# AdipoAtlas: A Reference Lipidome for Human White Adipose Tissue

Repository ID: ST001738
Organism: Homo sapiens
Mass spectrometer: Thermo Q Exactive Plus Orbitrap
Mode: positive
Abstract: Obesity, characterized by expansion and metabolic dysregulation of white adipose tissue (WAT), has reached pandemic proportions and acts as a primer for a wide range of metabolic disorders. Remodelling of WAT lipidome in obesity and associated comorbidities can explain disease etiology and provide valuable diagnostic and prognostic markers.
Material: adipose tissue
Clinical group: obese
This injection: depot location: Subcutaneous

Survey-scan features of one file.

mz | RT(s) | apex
515.374 | 688 | 7.4e5
223.096 | 688 | 7.1e5
159.011 | 689 | 1.1e6
824.565 | 690 | 1.3e6
177.055 | 690 | 1.5e6
803.053 | 691 | 1.3e6
219.174 | 691 | 6.0e5
568.457 | 691 | 5.7e5
435.347 | 691 | 7.3e5
223.096 | 692 | 7.9e5
517.390 | 692 | 5.8e5
802.552 | 693 | 1.4e6
395.313 | 693 | 1.4e6
214.084 | 693 | 1.2e6
159.011 | 693 | 1.2e6
390.358 | 693 | 1.0e6
373.331 | 693 | 8.8e5
364.357 | 693 | 7.0e5
158.964 | 693 | 6.6e5
781.040 | 695 | 1.3e6
214.085 | 696 | 1.0e6
141.000 | 696 | 3.8e6
214.095 | 697 | 1.0e6
223.096 | 697 | 7.8e5
105.954 | 697 | 7.2e5
146.980 | 697 | 4.9e6
441.298 | 697 | 8.7e5
781.542 | 697 | 5.9e5
223.096 | 698 | 7.0e5
159.011 | 699 | 1.2e6
214.084 | 699 | 1.2e6
288.922 | 700 | 1.8e6
780.539 | 700 | 1.4e6
549.409 | 700 | 7.4e5
758.526 | 702 | 1.2e6
146.980 | 703 | 4.9e6
159.011 | 703 | 1.2e6
216.923 | 703 | 7.1e5
759.027 | 704 | 1.1e6
502.345 | 704 | 6.6e5
391.288 | 705 | 5.2e5
141.000 | 705 | 3.9e6
283.206 | 706 | 4.2e6
298.310 | 706 | 9.8e5
102.092 | 706 | 3.2e6
387.362 | 706 | 6.0e5
759.529 | 706 | 4.9e5
736.513 | 707 | 1.2e6
223.097 | 707 | 8.1e5
223.133 | 708 | 8.3e5
214.084 | 709 | 1.1e6
737.014 | 710 | 8.9e5
410.318 | 710 | 6.9e5
118.065 | 710 | 2.2e6
283.707 | 710 | 1.7e6
452.398 | 710 | 1.3e6
312.326 | 712 | 4.2e6
877.794 | 712 | 4.1e6
466.366 | 712 | 4.1e6
410.399 | 712 | 9.6e5
518.379 | 712 | 5.2e5
159.011 | 713 | 1.2e6
159.030 | 713 | 7.7e5
100.076 | 714 | 5.7e6
214.084 | 714 | 1.3e6
714.500 | 715 | 8.3e5
141.000 | 716 | 4.0e6
103.956 | 716 | 1.5e6
215.089 | 716 | 1.4e6
159.011 | 716 | 1.2e6
214.095 | 716 | 1.2e6
356.909 | 716 | 5.9e5
146.980 | 717 | 5.0e6
692.486 | 718 | 7.8e5
177.055 | 720 | 1.6e6
149.023 | 721 | 1.8e6
223.096 | 721 | 7.9e5
160.023 | 721 | 5.8e5
934.640 | 723 | 3.9e6
939.595 | 723 | 3.0e6
955.569 | 723 | 2.7e6
427.357 | 723 | 6.8e5
461.329 | 723 | 5.8e5
670.473 | 724 | 5.5e5
214.084 | 725 | 1.4e6
158.154 | 727 | 6.8e5
159.011 | 729 | 1.3e6
367.318 | 729 | 5.5e5
121.966 | 729 | 8.0e5
199.189 | 731 | 1.6e6
141.000 | 731 | 3.2e6
118.065 | 732 | 2.3e6
339.340 | 732 | 1.9e6
419.315 | 733 | 1.6e6
338.327 | 733 | 1.4e6
472.436 | 733 | 5.3e5
338.330 | 734 | 4.0e6
214.095 | 734 | 1.2e6
338.324 | 735 | 8.5e5
337.512 | 735 | 7.3e5
